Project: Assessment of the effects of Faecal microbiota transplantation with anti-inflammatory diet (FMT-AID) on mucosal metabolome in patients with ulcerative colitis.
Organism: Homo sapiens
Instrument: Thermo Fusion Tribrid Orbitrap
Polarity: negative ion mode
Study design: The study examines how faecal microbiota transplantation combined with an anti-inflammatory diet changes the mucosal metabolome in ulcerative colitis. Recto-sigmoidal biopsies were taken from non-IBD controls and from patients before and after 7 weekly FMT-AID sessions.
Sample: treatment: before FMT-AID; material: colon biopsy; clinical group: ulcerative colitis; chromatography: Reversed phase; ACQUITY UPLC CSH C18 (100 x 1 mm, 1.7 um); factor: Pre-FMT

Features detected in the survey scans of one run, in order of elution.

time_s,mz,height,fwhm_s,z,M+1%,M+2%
470,252.0387,8.2e3,9,-,-,-
470,200.9863,7.5e3,59,-,-,-
472,663.3365,1.1e5,9,1,35,-
472,334.1873,3.1e4,7,-,-,-
472,397.2458,1.9e4,16,-,-,-
472,157.0869,1.7e4,59,-,-,-
472,340.1879,1.3e4,11,-,-,-
472,245.1032,1.2e4,36,-,-,-
472,533.1306,1.1e4,9,-,-,-
472,429.2357,7.5e3,7,-,-,-
472,421.2083,6.9e3,14,-,-,-
473,227.1290,6.2e4,9,-,-,-
473,454.2672,1.4e4,12,-,-,-
473,349.9068,1.3e4,112,-,-,-
473,438.9790,1.3e4,66,-,-,-
473,374.2086,1.2e4,18,-,-,-
473,419.1925,1.0e4,23,-,-,-
473,218.9635,7.0e3,23,-,-,-
473,524.2994,6.6e3,9,-,-,-
475,352.1516,3.7e4,7,-,-,-
475,437.2771,2.6e4,9,-,-,-
475,224.0929,2.6e4,9,-,-,-
475,306.0768,2.4e4,48,-,-,-
475,382.1622,9.0e3,9,-,-,-
477,562.2886,5.4e4,7,-,-,-
477,248.0929,3.9e4,11,-,-,-
477,729.3799,3.1e4,7,-,-,-
477,244.0650,2.7e4,18,-,-,-
477,243.0334,2.5e4,89,-,-,-
477,180.0158,2.2e4,132,-,-,-
477,253.0653,1.4e4,11,-,-,-
477,297.0364,1.2e4,80,-,-,-
477,192.9935,9.9e3,75,-,-,-
477,671.3448,7.7e3,9,-,-,-
477,145.9416,6.3e3,39,-,-,-
479,398.2187,3.9e4,7,-,-,-
479,745.2948,3.8e4,11,2,76,-
479,271.1189,2.7e4,12,-,-,-
479,229.1082,1.4e4,23,-,-,-
479,281.1033,1.3e4,11,-,-,-
479,392.1829,1.1e4,9,-,-,-
479,130.9289,1.1e4,78,-,-,-
481,815.9219,5.7e4,7,2,85,-
481,127.0763,4.4e4,16,-,-,-
481,465.1979,3.4e4,9,-,-,-
481,515.2837,2.9e4,7,-,-,-
481,194.9058,2.5e4,156,-,-,-
481,175.0975,2.5e4,14,-,-,-
481,304.0804,2.3e4,9,-,-,-
481,168.0302,2.2e4,23,-,-,-
481,239.0537,1.6e4,18,-,-,-
481,132.0487,1.5e4,114,-,-,-
481,90.7730,7.6e3,18,-,-,-
481,222.0409,7.1e3,20,-,-,-
481,142.9289,7.0e3,27,-,-,-
482,319.1764,7.2e4,9,-,-,-
482,317.1608,2.8e4,12,-,-,-
482,333.1557,1.9e4,11,-,-,-
482,182.0751,1.6e4,381,-,-,-
482,181.0142,9.2e3,60,-,-,-
482,275.1139,8.3e3,7,-,-,-
482,218.9724,7.5e3,25,-,-,-
482,451.2189,7.0e3,14,-,-,-
482,461.2410,6.6e3,12,-,-,-
482,289.8857,6.4e3,12,-,-,-
484,227.0926,5.7e4,11,-,-,-
484,134.8945,3.7e4,146,-,-,-
484,269.1033,2.3e4,14,-,-,-
484,316.0829,1.8e4,27,-,-,-
484,179.0713,1.2e4,46,-,-,-
484,305.0274,8.4e3,64,-,-,-
484,273.1345,8.3e3,16,-,-,-
484,493.2299,8.0e3,11,-,-,-
484,306.9192,7.7e3,20,-,-,-
484,232.9319,7.2e3,41,-,-,-
484,257.1032,6.9e3,9,-,-,-
484,283.1553,6.0e3,7,-,-,-
486,217.1082,9.4e4,9,-,-,-
486,468.2465,4.6e4,7,1,24,-
486,341.1720,3.6e4,7,-,-,-
486,385.1619,3.5e4,9,-,-,-
486,237.0770,1.4e4,11,-,-,-
486,259.1189,1.0e4,37,-,-,-
486,263.0034,1.0e4,87,-,-,-
486,222.9503,9.3e3,23,-,-,-
486,85.0293,8.2e3,39,-,-,-
486,132.9483,8.0e3,27,-,-,-
486,248.0726,7.9e3,32,-,-,-
486,268.9548,7.6e3,37,-,-,-
486,253.1447,7.5e3,7,-,-,-
486,114.0559,7.4e3,119,-,-,-
486,247.0647,7.0e3,16,-,-,-
488,175.0434,3.3e4,7,-,-,-
488,828.4008,2.1e4,7,-,-,-
488,375.1562,1.5e4,9,-,-,-
488,238.9318,1.1e4,46,-,-,-
488,275.1502,9.6e3,7,-,-,-
488,242.1763,8.8e3,51,-,-,-
488,270.9710,8.5e3,52,-,-,-
488,109.0293,8.1e3,55,-,-,-
488,260.9023,7.9e3,44,-,-,-
488,190.0510,5.6e3,12,-,-,-
489,343.1400,8.4e4,9,-,-,-
489,487.2412,4.3e4,7,-,-,-
489,200.1292,2.4e4,5,-,-,-
489,317.1145,2.0e4,16,-,-,-
489,323.1502,1.6e4,11,-,-,-
489,200.0929,1.5e4,437,-,-,-
489,539.1821,1.5e4,11,-,-,-
489,291.1452,1.3e4,11,-,-,-
489,373.1514,1.1e4,7,-,-,-
489,198.0408,8.4e3,12,-,-,-
491,369.2186,6.0e4,7,-,-,-
491,166.9985,4.5e4,155,-,-,-
491,316.9481,4.1e4,171,-,-,-
491,262.0109,2.2e4,92,-,-,-
491,325.1659,1.6e4,7,-,-,-
491,455.2511,1.5e4,12,-,-,-
491,297.1346,1.3e4,14,-,-,-
491,265.0719,9.4e3,9,-,-,-
491,299.9244,8.8e3,130,-,-,-
491,148.9389,8.5e3,133,-,-,-
491,178.0509,7.9e3,18,-,-,-
491,178.9573,7.5e3,50,-,-,-
491,174.9605,6.5e3,23,-,-,-
491,159.9793,6.1e3,19,-,-,-
493,528.2679,4.4e4,5,-,-,-
493,373.1295,2.6e4,9,-,-,-
493,260.9165,2.5e4,172,-,-,-
493,220.0980,2.4e4,7,-,-,-
493,294.9539,1.4e4,59,-,-,-
493,254.9391,1.4e4,121,-,-,-
493,136.8916,1.3e4,153,-,-,-
493,256.1556,1.3e4,18,-,-,-
493,361.1506,9.3e3,7,-,-,-
493,396.8913,8.4e3,46,-,-,-
493,361.2233,7.1e3,11,-,-,-
493,289.9345,6.1e3,12,-,-,-
493,297.2437,6.0e3,18,-,-,-
495,350.1360,2.6e4,11,-,-,-
495,183.0046,1.6e4,12,-,-,-
495,420.1602,1.1e4,9,-,-,-
495,259.0102,8.6e3,32,-,-,-
495,130.9287,8.4e3,12,-,-,-
495,246.0624,7.7e3,41,-,-,-
495,227.1038,6.3e3,9,-,-,-
497,224.0121,8.4e4,7,-,-,-
497,90.9936,3.2e4,16,-,-,-
497,226.0092,2.7e4,7,-,-,-
497,241.1447,1.2e4,18,-,-,-
497,181.0506,7.9e3,39,-,-,-
497,258.1713,7.1e3,11,-,-,-
498,292.9762,1.1e5,9,-,-,-
498,477.0783,1.1e5,5,-,-,-
498,179.0350,1.1e5,12,-,-,-
498,289.0388,1.0e5,9,-,-,-
498,471.0612,9.2e4,5,-,-,-
498,390.9963,8.8e4,14,1,17,-
498,251.0095,7.6e4,11,1,16,34
498,340.9816,5.7e4,9,-,-,-
498,810.4058,4.7e4,7,-,-,-
498,241.1084,4.4e4,9,-,-,-
498,369.9996,4.1e4,7,-,-,-
498,383.9789,3.4e4,7,-,-,-
498,539.0490,3.3e4,7,-,-,-
498,321.9788,2.8e4,11,-,-,-
498,338.9812,2.7e4,9,-,-,-
498,147.0087,2.7e4,7,-,-,-
498,379.9845,2.6e4,7,-,-,-
498,379.0086,2.5e4,7,-,-,-
498,332.9688,2.3e4,7,-,-,-
498,77.0394,2.3e4,7,-,-,-
498,545.0658,2.3e4,9,-,-,-
498,319.1300,2.0e4,9,-,-,-
498,239.0565,2.0e4,9,-,-,-
498,192.7554,2.0e4,5,-,-,-
498,189.1134,1.7e4,23,-,-,-
498,277.0123,1.7e4,7,-,-,-
498,119.0501,1.7e4,7,-,-,-
498,353.0092,1.6e4,11,-,-,-
498,307.0312,1.4e4,9,-,-,-
498,346.9843,1.4e4,11,-,-,-
498,203.4987,1.2e4,96,-,-,-
498,312.9801,1.1e4,7,-,-,-
498,406.9686,9.7e3,11,-,-,-
498,452.9669,8.2e3,7,-,-,-
500,193.0574,8.8e4,7,1,24,-
500,193.0792,7.4e4,9,-,-,-
500,193.0425,5.0e4,7,-,-,-
500,193.0603,4.8e4,5,-,-,-
500,231.1239,2.8e4,9,-,-,-
500,458.9838,2.5e4,14,-,-,-
500,207.0300,2.3e4,19,-,-,-
500,589.3039,2.3e4,7,-,-,-
500,342.9770,2.1e4,9,-,-,-
500,173.5386,1.9e4,67,-,-,-
500,305.0645,1.8e4,12,-,-,-
500,376.1339,1.5e4,7,-,-,-
500,233.0573,1.5e4,126,-,-,-
500,333.0458,1.5e4,11,-,-,-
